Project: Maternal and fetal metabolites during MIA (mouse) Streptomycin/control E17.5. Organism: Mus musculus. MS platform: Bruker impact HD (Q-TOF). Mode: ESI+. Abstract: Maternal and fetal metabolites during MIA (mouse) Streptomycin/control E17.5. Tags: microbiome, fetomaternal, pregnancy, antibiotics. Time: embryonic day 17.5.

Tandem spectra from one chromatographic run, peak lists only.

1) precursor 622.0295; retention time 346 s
top at m/z 622.0313.
high at m/z 619.4385	620.4403.
mid at m/z 269.9431	290.9491	424.0710	531.8959	558.0220	558.6041	598.9635.

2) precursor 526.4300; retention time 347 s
top at m/z 327.2035	526.4301.
high at m/z 133.0847	177.1106	327.1635	341.2976	391.4412	478.9980	505.0396	509.3974.

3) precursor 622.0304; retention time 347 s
top at m/z 622.0294.
high at m/z 540.0043	619.4380	620.4401.
mid at m/z 123.9986	194.9206	265.9387	393.9686	403.0969	490.4842.

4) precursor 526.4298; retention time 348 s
top at m/z 327.1976	526.4308.
high at m/z 133.0840	177.1169	424.8550	509.4004.
mid at m/z 175.9841	383.1844	434.4201	510.4224.

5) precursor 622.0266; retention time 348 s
top at m/z 622.0283.
high at m/z 619.4409.
mid at m/z 242.9338	268.9240	290.9280	374.9833	526.3848	540.0042	620.3733	620.4496.

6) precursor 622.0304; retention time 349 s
top at m/z 622.0254.
mid at m/z 166.9826	239.0378	268.9254	269.9439	270.9792	355.8776	572.9846	573.9019	619.3723.

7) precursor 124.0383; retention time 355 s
top at m/z 124.0396.
mid at m/z 100.0318	116.9701.

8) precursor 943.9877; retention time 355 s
top at m/z 943.9929.
high at m/z 854.7352	870.9296.
mid at m/z 291.0511	303.9160	376.9203	519.0944	611.3937	676.0408	765.6828.

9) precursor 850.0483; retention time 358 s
top at m/z 807.9997.
high at m/z 675.9840	809.0069	850.0447.
mid at m/z 134.9967	296.9348	339.9391	440.9836	762.4467	814.9587.

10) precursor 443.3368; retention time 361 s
top at m/z 443.3344.
mid at m/z 194.8553	212.9281	218.9742	307.1851	357.1680	359.8929	405.2784	410.4768	438.9986.

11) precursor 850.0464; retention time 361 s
top at m/z 807.9981.
high at m/z 675.9822	809.0072	850.0499.
mid at m/z 245.9382	414.0704	471.9608	658.4714	763.3983	807.4605.

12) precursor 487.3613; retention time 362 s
top at m/z 487.3576.
mid at m/z 169.9999	234.9928	282.8480	314.8697	379.0993	380.2769	438.5386	463.9216	464.7402.
